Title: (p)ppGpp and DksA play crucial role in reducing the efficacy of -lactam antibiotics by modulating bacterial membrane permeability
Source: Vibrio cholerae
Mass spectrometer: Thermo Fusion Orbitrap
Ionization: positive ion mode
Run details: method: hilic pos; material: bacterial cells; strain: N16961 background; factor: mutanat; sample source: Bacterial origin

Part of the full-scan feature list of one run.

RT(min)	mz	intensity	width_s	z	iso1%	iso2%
3.60	269.0333	5.9e3	23	-	-	-
3.60	159.0277	5.4e3	23	-	-	-
3.60	843.2050	5.3e3	18	-	-	-
3.63	325.1255	2.5e4	28	-	-	-
3.63	329.0258	2.3e4	32	-	-	-
3.63	434.3126	1.7e4	9	-	-	-
3.63	306.0317	1.3e4	28	-	-	-
3.63	577.1325	9.5e3	23	-	-	-
3.63	289.0544	8.9e3	26	-	-	-
3.63	902.1669	8.3e3	21	1	78	-
3.63	306.9775	8.1e3	12	-	-	-
3.63	282.0833	5.4e3	21	-	-	-
3.63	329.1724	4.9e3	34	-	-	-
3.66	800.1067	2.9e4	9	-	-	-
3.66	635.0802	1.1e4	26	-	-	-
3.66	802.1041	1.1e4	9	-	-	-
3.66	187.1441	1.0e4	9	-	-	-
3.66	784.1326	1.0e4	9	-	-	-
3.66	316.1325	7.3e3	34	-	-	-
3.66	211.0689	6.3e3	11	-	-	-
3.66	366.0059	5.8e3	30	-	-	-
3.66	282.2792	4.7e3	27	-	-	-
3.69	233.1496	3.9e4	11	-	-	-
3.69	227.0429	3.8e4	12	-	-	-
3.69	442.1195	2.1e4	11	-	-	-
3.69	445.9513	1.9e4	34	-	-	-
3.69	189.0870	1.7e4	12	-	-	-
3.69	381.9798	1.3e4	32	-	-	-
3.69	203.1390	9.1e3	7	-	-	-
3.69	496.0493	7.6e3	12	-	-	-
3.69	574.1411	5.6e3	12	-	-	-
3.69	534.0234	5.6e3	7	-	-	-
3.69	874.0392	5.3e3	7	-	-	-
3.72	174.1601	6.4e4	69	-	-	-
3.72	385.3426	3.1e4	12	1	26	-
3.72	420.9299	2.2e4	35	-	-	-
3.72	454.9091	1.2e4	34	-	-	-
3.72	532.0261	1.1e4	12	-	-	-
3.72	605.9590	1.1e4	14	-	-	-
3.72	589.9843	9.5e3	11	-	-	-
3.72	591.9819	9.1e3	7	-	-	-
3.72	607.9560	7.5e3	14	-	-	-
3.72	429.9774	6.6e3	28	-	-	-
3.72	496.8937	6.5e3	30	-	-	-
3.72	216.1594	5.7e3	32	-	-	-
3.72	511.1943	5.0e3	12	-	-	-
3.75	446.2385	1.6e4	142	-	-	-
3.75	678.7041	1.2e4	11	-	-	-
3.75	588.7977	1.1e4	7	-	-	-
3.75	252.1887	1.1e4	275	-	-	-
3.75	662.7306	8.8e3	14	-	-	-
3.75	664.7275	7.2e3	11	-	-	-
3.75	154.0836	7.0e3	23	-	-	-
3.75	602.7744	6.6e3	28	-	-	-
3.75	480.2805	6.5e3	90	-	-	-
3.75	839.2887	4.6e3	30	-	-	-
3.78	298.1146	2.3e4	28	-	-	-
3.78	485.3337	9.8e3	12	-	-	-
3.78	314.0916	7.9e3	27	-	-	-
3.78	238.1915	6.9e3	7	-	-	-
3.78	491.2681	5.1e3	39	-	-	-
3.78	502.2649	4.9e3	76	-	-	-
3.78	175.0420	4.5e3	11	-	-	-
3.81	258.1700	5.1e4	12	1	12	-
3.81	260.1606	2.2e4	21	-	-	-
3.81	413.8077	1.8e4	16	-	-	-
3.81	81.0530	8.0e3	246	-	-	-
3.81	759.2223	6.8e3	97	-	-	-
3.81	701.4096	6.6e3	66	-	-	-
3.81	166.0723	6.4e3	23	-	-	-
3.81	399.8310	5.5e3	9	-	-	-
3.84	303.1062	2.8e4	16	-	-	-
3.84	153.0538	2.6e4	19	-	-	-
3.84	183.0626	2.5e4	19	-	-	-
3.84	210.1098	2.1e4	19	-	-	-
3.84	211.9945	1.5e4	18	-	-	-
3.84	397.8337	1.2e4	18	-	-	-
3.84	336.0706	1.2e4	16	-	-	-
3.84	325.0882	1.1e4	12	-	-	-
3.84	229.9666	6.5e3	11	-	-	-
3.84	563.6703	6.4e3	14	-	-	-
3.84	487.7403	5.3e3	11	-	-	-
3.84	488.9274	5.3e3	12	-	-	-
3.84	543.7015	5.2e3	9	-	-	-
3.84	290.1711	4.7e3	35	-	-	-
3.87	174.0387	6.6e4	18	-	-	-
3.87	341.0620	3.7e4	14	1	11	-
3.87	168.0516	2.1e4	19	-	-	-
3.87	155.0676	1.5e4	18	-	-	-
3.87	395.8363	1.2e4	16	-	-	-
3.87	182.0785	9.2e3	16	-	-	-
3.87	657.3934	8.7e3	9	-	-	-
3.87	545.6989	8.0e3	14	-	-	-
3.87	415.8052	7.0e3	14	-	-	-
3.87	153.1386	5.9e3	9	-	-	-
3.87	337.8778	5.7e3	12	-	-	-
3.87	339.8752	5.6e3	12	-	-	-
3.87	302.1336	5.5e3	12	-	-	-
3.87	192.1747	4.7e3	25	-	-	-
3.90	227.9685	3.9e4	19	-	-	-
